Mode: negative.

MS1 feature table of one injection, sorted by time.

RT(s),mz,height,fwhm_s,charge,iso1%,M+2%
606,428.028,7.8e4,14,-,-,-
606,125.025,7.0e4,19,-,-,-
606,447.992,6.7e4,13,-,-,-
606,160.026,5.8e4,9,-,-,-
606,129.092,3.9e4,6,-,-,-
607,602.056,4.2e4,12,-,-,-
608,267.073,1.7e5,11,-,-,-
608,382.081,1.2e5,18,1,9,-
608,407.045,9.9e4,21,-,-,-
608,624.040,6.9e4,15,-,-,-
608,453.016,5.7e4,24,-,-,-
608,189.041,5.5e4,19,-,-,-
608,139.052,4.7e4,7,-,-,-
608,241.218,3.8e4,7,-,-,-
609,259.023,6.6e4,12,-,-,-
609,376.058,2.0e5,24,-,-,-
609,346.057,9.6e4,12,1,22,-
609,93.035,8.4e4,13,-,-,-
609,175.039,6.8e4,7,-,-,-
609,175.049,6.5e4,10,-,-,-
609,87.045,5.3e4,6,-,-,-
609,121.041,4.8e4,10,-,-,-
609,319.032,4.8e4,15,-,-,-
609,230.987,4.7e4,9,-,-,-
609,157.087,4.6e4,9,-,-,-
611,76.970,2.6e5,94,-,-,-
611,208.986,7.9e4,18,-,-,-
611,207.051,6.3e4,13,-,-,-
611,146.982,5.0e4,9,-,-,-
611,219.052,4.9e4,6,-,-,-
611,529.086,4.3e4,13,-,-,-
611,313.045,3.8e4,9,-,-,-
612,175.019,4.1e5,9,-,-,-
612,248.974,3.5e5,7,-,-,-
612,127.999,3.1e5,39,-,-,-
612,238.979,1.6e5,6,-,-,-
612,147.024,1.3e5,7,-,-,-
612,123.902,1.2e5,7,-,-,-
612,146.018,1.2e5,42,-,-,-
612,394.977,4.6e4,7,-,-,-
612,366.865,4.3e4,4,-,-,-
612,290.968,4.2e4,3,-,-,-
612,392.097,3.7e4,16,-,-,-
613,367.072,4.0e4,27,-,-,-
614,381.049,2.9e5,13,-,-,-
614,331.049,1.8e5,12,-,-,-
614,377.018,1.6e5,21,1,21,-
614,334.047,1.1e5,13,-,-,-
614,367.029,7.0e4,50,-,-,-
614,171.067,6.1e4,15,-,-,-
614,376.022,6.1e4,13,-,-,-
614,227.202,6.0e4,63,-,-,-
614,129.058,5.7e4,12,-,-,-
614,304.068,5.2e4,4,-,-,-
614,385.089,5.2e4,15,-,-,-
614,279.054,5.0e4,7,-,-,-
614,179.020,4.5e4,13,-,-,-
614,454.572,4.0e4,15,-,-,-
614,359.062,4.0e4,10,-,-,-
614,247.046,3.8e4,4,-,-,-
615,353.054,5.4e5,21,1,16,-
615,339.058,5.0e5,16,1,12,5
615,471.027,1.1e5,26,-,-,-
615,409.009,1.1e5,27,-,-,-
615,397.044,8.2e4,18,-,-,-
615,323.030,7.7e4,10,-,-,-
615,129.014,1.0e5,10,-,-,-
615,336.047,7.0e4,13,-,-,-
615,154.015,6.5e4,36,-,-,-
615,523.075,5.6e4,13,-,-,-
615,614.147,5.3e4,12,-,-,-
615,362.043,4.9e4,18,-,-,-
615,291.054,4.6e4,10,-,-,-
615,244.986,4.4e4,4,-,-,-
615,273.038,4.2e4,6,-,-,-
617,73.030,2.3e5,15,-,-,-
617,174.964,1.9e5,12,-,-,-
617,146.983,1.0e5,7,-,-,-
617,366.058,7.9e4,9,-,-,-
617,213.002,6.2e4,40,-,-,-
617,235.027,4.9e4,7,-,-,-
617,175.001,4.0e4,9,-,-,-
617,188.020,3.8e4,9,-,-,-
617,601.037,3.8e4,15,-,-,-
618,303.036,1.3e5,15,-,-,-
618,628.060,1.3e5,13,1,20,-
618,804.094,1.3e5,12,-,-,-
618,168.991,7.9e4,10,-,-,-
618,219.034,7.6e4,24,-,-,-
618,128.981,7.1e4,19,-,-,-
618,345.024,6.1e4,13,-,-,-
618,369.032,4.9e4,11,-,-,-
618,487.021,4.4e4,18,-,-,-
618,228.052,4.0e4,7,-,-,-
620,365.054,4.1e5,12,-,-,-
620,335.044,4.0e5,31,-,-,-
620,425.004,2.7e5,15,-,-,-
620,613.144,2.6e5,10,-,-,-
620,443.015,2.4e5,15,-,-,-
620,395.029,2.3e5,18,-,-,-
620,217.016,1.9e5,22,-,-,-
620,755.081,1.8e5,13,-,-,-
620,112.012,1.7e5,29,-,-,-
620,291.084,1.5e5,13,-,-,-
620,100.012,1.4e5,30,-,-,-
620,364.058,1.3e5,9,-,-,-
620,294.994,1.1e5,28,-,-,-
620,520.992,1.1e5,16,-,-,-
620,379.033,1.1e5,30,1,22,-
620,502.981,9.8e4,10,-,-,-
620,461.025,9.7e4,11,1,22,-
620,394.033,8.8e4,4,-,-,-
620,313.005,6.8e4,21,-,-,-
620,583.027,6.4e4,10,-,-,-
620,175.012,6.0e4,18,-,-,-
620,258.039,6.0e4,12,-,-,-
620,288.976,5.9e4,20,-,-,-
620,234.992,5.9e4,4,-,-,-
620,94.030,5.3e4,10,-,-,-
620,157.087,5.1e4,9,-,-,-
620,505.032,5.1e4,15,-,-,-
620,383.067,4.8e4,12,-,-,-
620,344.980,4.8e4,6,-,-,-
620,559.098,4.5e4,6,-,-,-
620,169.099,4.3e4,18,-,-,-
620,404.066,4.1e4,13,-,-,-
620,166.051,3.9e4,6,-,-,-
620,418.044,3.9e4,10,-,-,-
620,383.063,3.8e4,18,-,-,-
620,337.023,3.8e4,6,-,-,-
620,539.002,3.7e4,16,-,-,-
621,275.041,7.0e4,46,-,-,-
621,470.030,3.7e4,24,-,-,-
621,88.012,1.8e5,21,-,-,-
621,166.044,1.1e5,28,-,-,-
621,115.040,8.2e4,57,-,-,-
621,137.025,6.8e4,59,-,-,-
621,89.013,4.8e4,6,-,-,-
621,489.037,4.0e4,18,-,-,-
621,231.000,3.7e4,9,-,-,-
623,441.051,2.9e5,21,1,19,3
623,191.012,2.7e5,17,-,-,-
623,149.034,2.5e5,24,-,-,-
623,147.025,1.9e5,18,-,-,-
623,134.047,9.0e4,7,-,-,-
623,208.047,8.9e4,15,-,-,-
623,239.017,7.7e4,12,-,-,-
623,152.036,6.8e4,30,-,-,-
623,584.126,5.5e4,18,-,-,-
623,104.036,4.4e4,12,-,-,-
623,250.987,4.3e4,14,-,-,-
623,172.026,4.2e4,6,-,-,-
623,402.108,4.0e4,10,-,-,-
623,617.034,3.7e4,10,-,-,-
624,127.004,5.2e5,32,-,-,-
624,191.013,2.6e5,11,-,-,-
624,211.035,2.3e5,22,-,-,-
624,152.981,2.1e5,29,-,-,-
624,191.029,2.0e5,21,-,-,-
624,405.030,1.8e5,30,-,-,-
624,343.029,1.6e5,21,-,-,-
624,191.090,1.4e5,30,-,-,-
624,80.965,1.2e5,72,-,-,-
624,147.077,1.2e5,21,-,-,-
624,249.027,9.1e4,14,-,-,-
624,209.023,8.7e4,6,-,-,-
624,220.179,8.4e4,3,-,-,-
624,343.017,7.8e4,4,-,-,-
624,398.059,7.5e4,11,1,29,-
624,82.030,7.2e4,41,-,-,-
624,393.039,7.0e4,14,-,-,-
624,371.048,6.5e4,12,-,-,-
624,251.018,6.4e4,11,-,-,-
624,185.082,6.3e4,51,-,-,-
624,406.045,6.2e4,14,-,-,-
624,233.155,6.2e4,15,-,-,-
624,126.020,6.0e4,42,-,-,-
624,171.103,5.9e4,44,-,-,-
624,281.249,5.7e4,3,-,-,-
624,209.110,5.4e4,18,-,-,-
624,207.052,5.0e4,9,-,-,-
624,205.160,4.9e4,8,-,-,-
624,615.058,4.7e4,8,-,-,-
624,103.040,4.3e4,23,-,-,-
624,293.997,4.0e4,9,-,-,-
624,106.023,3.9e4,7,-,-,-
624,389.058,3.6e4,14,-,-,-
625,361.040,1.0e5,23,-,-,-
626,193.024,4.3e5,39,-,-,-
626,130.999,2.1e5,36,-,-,-
626,147.036,1.6e5,21,-,-,-
626,426.043,1.2e5,21,-,-,-
626,191.006,6.4e4,6,-,-,-
626,93.035,6.1e4,18,-,-,-
626,444.017,4.8e4,12,-,-,-
626,216.020,4.6e4,22,-,-,-
626,381.033,4.0e4,6,-,-,-
626,421.003,3.8e4,9,-,-,-
627,423.040,3.7e5,21,-,-,-
627,441.070,5.2e5,51,1,18,-
627,341.074,3.6e5,30,1,18,-
627,424.043,2.7e5,24,-,-,-
627,231.051,1.6e5,10,-,-,-
627,440.074,1.4e5,51,-,-,-
627,204.999,1.0e5,40,-,-,-
627,637.052,6.6e4,12,-,-,-
627,655.061,5.1e4,18,-,-,-
627,457.025,4.4e4,11,-,-,-
627,299.039,3.7e4,26,-,-,-
627,382.052,3.6e4,5,-,-,-
629,455.085,5.9e4,15,-,-,-
629,390.983,5.6e4,27,-,-,-
629,439.014,5.0e4,20,-,-,-
629,137.035,4.9e4,15,-,-,-
629,619.043,4.2e4,24,-,-,-
629,317.050,3.9e4,8,-,-,-
630,281.028,9.3e4,27,-,-,-
630,134.047,7.7e4,14,-,-,-
630,129.025,7.2e4,6,-,-,-
630,144.031,6.1e4,33,-,-,-
630,263.041,5.3e4,12,-,-,-
630,159.067,4.5e4,33,-,-,-
630,306.969,3.7e4,12,-,-,-
631,406.032,2.0e5,26,-,-,-
632,399.043,1.6e5,8,1,17,-
632,417.053,1.1e5,12,1,16,-
632,146.018,1.0e5,18,-,-,-
632,129.056,8.5e4,62,-,-,-
632,157.014,7.0e4,5,-,-,-
632,489.994,5.0e4,16,-,-,-
632,191.033,4.1e4,12,-,-,-
632,385.089,3.8e4,12,-,-,-
633,439.035,5.1e4,15,-,-,-
633,421.025,1.5e5,11,-,-,-
633,415.038,6.2e4,8,-,-,-
633,143.035,6.1e4,42,-,-,-
633,101.036,4.5e4,27,-,-,-
633,372.972,4.1e4,23,-,-,-
633,389.022,4.1e4,12,-,-,-
633,140.012,3.6e4,6,-,-,-
635,172.958,8.9e4,44,-,-,-
635,407.045,5.6e4,12,-,-,-
635,186.013,5.2e4,35,-,-,-
635,443.006,4.5e4,8,-,-,-
636,422.027,5.0e4,15,-,-,-
636,228.997,1.8e5,18,-,-,-
636,437.020,7.9e4,9,-,-,-
636,229.012,5.6e4,13,-,-,-
636,157.087,5.3e4,30,-,-,-
636,141.031,5.2e4,15,-,-,-
636,200.021,4.8e4,30,-,-,-
636,128.997,4.5e4,15,-,-,-
636,310.989,4.3e4,14,-,-,-
636,244.986,3.9e4,5,-,-,-
638,318.047,6.0e4,11,-,-,-
638,459.001,3.8e4,11,-,-,-
639,373.040,7.0e4,12,-,-,-
639,382.551,4.0e4,12,-,-,-
639,261.110,2.1e5,12,1,10,-
640,311.062,6.5e4,13,-,-,-
641,103.004,3.0e5,82,-,-,-
641,174.964,1.3e5,15,-,-,-
641,191.013,1.1e5,6,-,-,-
641,355.053,6.4e4,17,-,-,-
641,182.994,6.0e4,11,-,-,-
641,411.060,5.7e4,15,-,-,-
641,157.014,5.6e4,6,-,-,-
641,188.020,5.3e4,27,-,-,-
641,320.052,3.8e4,14,-,-,-
642,323.063,3.0e5,29,-,-,-
642,185.021,1.5e5,12,-,-,-
642,349.042,8.6e4,20,-,-,-
642,100.986,7.7e4,41,-,-,-
642,205.036,4.7e4,15,-,-,-
642,125.036,3.9e4,38,-,-,-
642,83.025,3.9e4,20,-,-,-
643,351.058,5.5e5,11,-,-,-
643,397.080,1.0e5,9,1,21,-
644,359.044,3.4e5,10,1,11,-
644,319.049,2.4e5,14,-,-,-
644,212.020,1.4e5,17,-,-,-
644,363.075,1.2e5,11,-,-,-
644,380.048,1.0e5,23,-,-,-
644,221.061,9.5e4,9,-,-,-
644,259.023,9.2e4,15,-,-,-
644,179.048,8.7e4,8,-,-,-
644,172.026,7.8e4,14,-,-,-
644,175.089,7.7e4,8,-,-,-
644,330.047,7.4e4,23,-,-,-
644,318.052,6.8e4,5,-,-,-
644,265.020,5.7e4,14,-,-,-
644,235.046,5.2e4,19,-,-,-
644,162.049,5.1e4,15,-,-,-
644,247.046,4.9e4,8,-,-,-
644,261.061,4.0e4,7,-,-,-
644,318.084,3.8e4,18,-,-,-
645,379.069,1.8e5,20,-,-,-
645,358.047,7.8e4,11,-,-,-
645,324.066,3.8e4,26,-,-,-
645,333.060,4.0e5,11,-,-,-
645,175.019,2.2e5,6,-,-,-
645,293.052,7.6e4,12,-,-,-
645,178.993,5.1e4,11,-,-,-
645,140.036,3.9e4,11,-,-,-
646,239.078,2.0e5,12,-,-,-
646,283.030,7.4e4,14,-,-,-
647,201.038,2.4e5,14,-,-,-
647,359.120,1.5e5,8,1,15,-
647,78.959,1.3e5,8,-,-,-
647,125.025,1.2e5,21,-,-,-
647,299.016,1.1e5,11,-,-,-
647,367.106,8.5e4,8,-,-,-
647,294.984,8.0e4,16,-,-,-
647,215.033,6.6e4,12,-,-,-
647,142.015,6.4e4,29,-,-,-
647,320.068,6.2e4,9,-,-,-
647,159.030,6.2e4,20,-,-,-
647,289.038,5.0e4,8,-,-,-
647,277.033,4.9e4,5,-,-,-
647,409.100,4.6e4,18,-,-,-
647,362.079,3.9e4,9,-,-,-
647,221.013,3.7e4,6,-,-,-
648,365.054,3.6e5,9,1,21,-
648,206.031,2.8e5,12,-,-,-
648,133.019,1.7e5,12,-,-,-
648,376.022,1.7e5,14,-,-,-
648,334.060,1.5e5,12,1,13,-
648,198.986,1.4e5,14,-,-,-
648,141.020,1.2e5,30,-,-,-
648,394.032,1.2e5,15,-,-,-
648,332.032,1.2e5,12,-,-,-
648,174.005,1.1e5,14,-,-,-
648,405.049,9.0e4,29,-,-,-
648,364.058,8.7e4,9,-,-,-
648,112.004,7.7e4,17,-,-,-
648,236.042,6.1e4,12,-,-,-
648,502.951,5.7e4,15,-,-,-
648,219.036,5.3e4,12,-,-,-
648,179.120,5.0e4,15,-,-,-
648,160.026,4.8e4,20,-,-,-
648,235.992,4.2e4,8,-,-,-
648,141.031,4.0e4,11,-,-,-
648,348.956,3.7e4,5,-,-,-
648,111.056,3.7e4,14,-,-,-
648,376.033,3.6e4,9,-,-,-
648,391.014,3.6e4,15,-,-,-
649,316.037,4.9e5,10,-,-,-
649,333.028,4.2e5,12,-,-,-
649,382.064,2.8e5,10,1,21,-
649,321.064,2.4e5,9,1,14,-
649,365.037,1.8e5,20,-,-,-
649,353.037,1.6e5,15,-,-,-
649,480.983,1.2e5,17,-,-,-
649,348.039,7.6e4,8,-,-,-
649,320.031,7.3e4,15,-,-,-
649,296.964,5.4e4,10,-,-,-
650,127.004,3.3e5,123,-,-,-
650,132.973,1.6e5,9,-,-,-
650,236.988,1.4e5,11,-,-,-
650,175.019,1.2e5,9,-,-,-
650,201.005,1.1e5,17,-,-,-
650,331.031,6.9e4,15,-,-,-
650,194.947,5.2e4,9,-,-,-
650,355.017,4.1e4,9,-,-,-
650,321.017,4.1e4,9,-,-,-
650,216.929,4.1e4,11,-,-,-
650,318.946,3.9e4,9,-,-,-
651,135.945,8.8e4,63,-,-,-
651,376.999,7.0e4,8,-,-,-
651,222.063,6.2e4,11,-,-,-
651,224.979,4.9e4,11,-,-,-
651,159.011,4.5e4,11,-,-,-
651,176.936,4.0e4,11,-,-,-
651,319.068,4.0e4,20,-,-,-
651,375.020,3.9e4,11,-,-,-
652,392.028,6.5e4,9,-,-,-
652,334.031,4.8e4,9,-,-,-
653,395.029,4.1e5,15,1,12,-
653,318.016,3.6e5,9,-,-,-
653,321.028,3.0e5,13,-,-,-
653,362.006,2.1e5,11,-,-,-
653,133.009,2.1e5,15,-,-,-
653,133.055,1.6e5,14,-,-,-
653,86.025,1.5e5,26,-,-,-
653,78.959,1.3e5,6,-,-,-
653,308.993,1.2e5,8,-,-,-
653,305.033,9.1e4,9,-,-,-
653,115.077,8.0e4,50,-,-,-
653,374.018,7.8e4,10,-,-,-
653,137.028,6.4e4,11,-,-,-
653,247.027,5.6e4,8,-,-,-
653,445.054,5.5e4,9,-,-,-
653,359.007,5.2e4,12,1,40,-
653,315.017,4.6e4,11,-,-,-
653,350.054,4.1e4,12,-,-,-
654,274.026,2.0e5,8,1,9,32
654,277.038,1.9e5,9,-,-,-
654,310.050,8.9e4,14,-,-,-
654,276.041,5.6e4,9,-,-,-
654,168.991,2.3e5,12,-,-,-
